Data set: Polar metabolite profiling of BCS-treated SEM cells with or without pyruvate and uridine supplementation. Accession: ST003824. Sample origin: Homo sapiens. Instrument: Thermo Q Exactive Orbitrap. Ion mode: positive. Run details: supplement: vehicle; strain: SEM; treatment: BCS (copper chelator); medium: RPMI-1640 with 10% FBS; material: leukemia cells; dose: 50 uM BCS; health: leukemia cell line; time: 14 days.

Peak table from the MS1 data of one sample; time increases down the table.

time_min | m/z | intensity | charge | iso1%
9.98 | 166.086 | 5.3e4 | - | -
10.00 | 306.074 | 5.6e5 | - | -
10.00 | 378.066 | 2.3e5 | - | -
10.00 | 543.025 | 1.9e5 | - | -
10.00 | 184.003 | 1.9e5 | - | -
10.00 | 159.185 | 1.7e5 | - | -
10.00 | 155.010 | 1.4e5 | - | -
10.00 | 416.051 | 1.2e5 | - | -
10.00 | 177.033 | 8.7e4 | - | -
10.00 | 126.265 | 7.8e4 | - | -
10.00 | 663.449 | 7.8e4 | - | -
10.00 | 90.055 | 7.5e4 | - | -
10.00 | 340.987 | 7.2e4 | - | -
10.00 | 155.070 | 6.4e4 | - | -
10.00 | 505.373 | 6.3e4 | - | -
10.00 | 198.185 | 5.7e4 | - | -
10.00 | 109.101 | 5.5e4 | - | -
10.00 | 347.070 | 5.3e4 | - | -
10.00 | 127.050 | 5.3e4 | - | -
10.03 | 345.032 | 5.8e5 | - | -
10.03 | 475.092 | 4.3e5 | 1 | 27
10.03 | 140.010 | 2.8e5 | - | -
10.03 | 530.053 | 1.5e5 | - | -
10.03 | 196.060 | 1.4e5 | - | -
10.03 | 190.047 | 9.5e4 | - | -
10.03 | 364.071 | 8.6e4 | - | -
10.03 | 280.161 | 7.5e4 | - | -
10.03 | 212.211 | 6.9e4 | - | -
10.03 | 176.961 | 6.8e4 | - | -
10.03 | 159.149 | 5.4e4 | - | -
10.03 | 157.133 | 5.3e4 | - | -
10.03 | 159.157 | 5.2e4 | - | -
10.05 | 184.005 | 3.0e5 | - | -
10.05 | 356.085 | 2.3e5 | - | -
10.05 | 367.014 | 1.4e5 | - | -
10.05 | 353.018 | 1.1e5 | - | -
10.05 | 136.112 | 1.0e5 | - | -
10.05 | 310.111 | 9.7e4 | - | -
10.05 | 271.103 | 8.6e4 | - | -
10.05 | 272.979 | 7.6e4 | - | -
